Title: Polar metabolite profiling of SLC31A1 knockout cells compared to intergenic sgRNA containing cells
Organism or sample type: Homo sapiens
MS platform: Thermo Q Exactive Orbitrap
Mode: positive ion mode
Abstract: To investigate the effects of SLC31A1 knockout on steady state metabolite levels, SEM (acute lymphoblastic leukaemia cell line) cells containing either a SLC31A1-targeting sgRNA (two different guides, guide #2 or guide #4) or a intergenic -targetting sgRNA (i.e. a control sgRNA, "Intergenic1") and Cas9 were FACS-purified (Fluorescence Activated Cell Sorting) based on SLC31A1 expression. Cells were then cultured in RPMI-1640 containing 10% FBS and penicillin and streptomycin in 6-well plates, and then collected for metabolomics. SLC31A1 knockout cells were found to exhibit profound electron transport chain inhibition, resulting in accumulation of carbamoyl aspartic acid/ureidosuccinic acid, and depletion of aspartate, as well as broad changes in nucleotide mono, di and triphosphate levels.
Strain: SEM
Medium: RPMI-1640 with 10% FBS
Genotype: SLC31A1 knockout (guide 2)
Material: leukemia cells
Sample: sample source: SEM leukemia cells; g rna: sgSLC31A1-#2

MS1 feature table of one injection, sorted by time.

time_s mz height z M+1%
349 301.136 2.3e5 - -
349 112.050 1.3e5 - -
349 164.092 1.2e5 - -
350 364.989 3.4e5 - -
350 140.034 3.4e5 - -
350 115.123 2.2e5 - -
350 163.071 2.1e5 - -
350 398.010 1.6e5 - -
350 228.098 1.5e5 - -
350 367.005 1.5e5 - -
350 235.075 1.4e5 - -
350 214.972 1.4e5 - -
350 150.055 1.2e5 - -
350 569.960 1.2e5 - -
351 112.087 6.1e5 - -
351 101.071 5.7e5 - -
351 200.055 4.4e5 - -
351 98.071 4.0e5 - -
351 97.076 3.5e5 - -
351 140.082 2.6e5 - -
351 450.933 2.3e5 - -
351 136.087 1.9e5 - -
351 122.071 1.3e5 - -
351 146.045 1.2e5 - -
352 222.097 5.9e5 - -
352 130.159 4.2e5 - -
352 216.086 3.4e5 - -
352 212.084 2.3e5 - -
352 187.079 1.6e5 - -
352 544.033 1.5e5 - -
352 227.139 1.3e5 - -
353 178.050 5.4e5 1 14
353 380.984 2.4e5 - -
354 130.086 2.6e5 - -
354 158.045 2.4e5 - -
354 198.076 1.4e5 - -
356 185.044 6.2e5 - -
356 788.614 3.5e5 - -
356 132.066 1.7e5 - -
356 362.973 1.5e5 - -
357 138.116 1.0e6 - -
357 168.090 2.7e5 - -
357 106.086 1.8e5 - -
358 187.071 1.1e6 - -
358 247.166 3.8e5 1 17
359 127.073 3.6e5 - -
359 212.105 2.0e5 - -
359 132.061 1.4e5 - -
359 132.108 1.4e5 - -
359 92.113 1.2e5 - -
360 374.144 3.8e5 - -
360 381.161 2.8e5 - -
360 138.122 2.3e5 - -
360 786.598 1.7e5 1 51
361 130.159 6.3e5 - -
361 91.107 4.7e5 - -
361 180.146 4.6e5 - -
361 74.087 2.9e5 - -
361 370.233 2.7e5 1 18
361 118.053 2.3e5 - -
361 528.074 1.8e5 - -
361 377.250 1.6e5 - -
361 137.112 1.2e5 - -
362 173.128 4.4e5 - -
362 119.083 2.7e5 - -
364 134.118 3.9e5 - -
364 132.142 1.7e5 - -
364 245.065 1.3e5 - -
364 436.931 1.3e5 - -
365 231.097 1.1e6 1 11
365 217.082 8.8e5 1 9
365 434.935 8.5e5 - -
365 139.125 2.8e5 - -
365 132.106 2.6e5 - -
365 223.060 2.0e5 - -
365 817.931 2.0e5 1 55
365 139.163 1.6e5 - -
365 86.099 1.4e5 - -
366 118.082 4.8e5 - -
366 118.120 3.0e5 - -
366 400.243 2.7e5 - -
367 119.083 2.6e5 - -
367 680.478 2.1e5 - -
367 263.076 1.5e5 - -
367 203.082 1.3e5 - -
368 118.091 3.0e5 - -
368 830.904 1.2e5 - -
369 420.955 3.1e5 - -
369 118.093 1.3e5 - -
370 435.938 1.6e5 - -
372 225.039 3.3e5 - -
372 131.107 1.4e5 - -
372 221.092 1.4e5 - -
372 156.102 1.3e5 - -
373 816.930 5.8e5 - -
373 133.072 3.7e5 - -
374 334.113 1.8e5 - -
375 112.087 1.2e6 - -
375 101.071 1.1e6 - -
375 98.071 7.0e5 - -
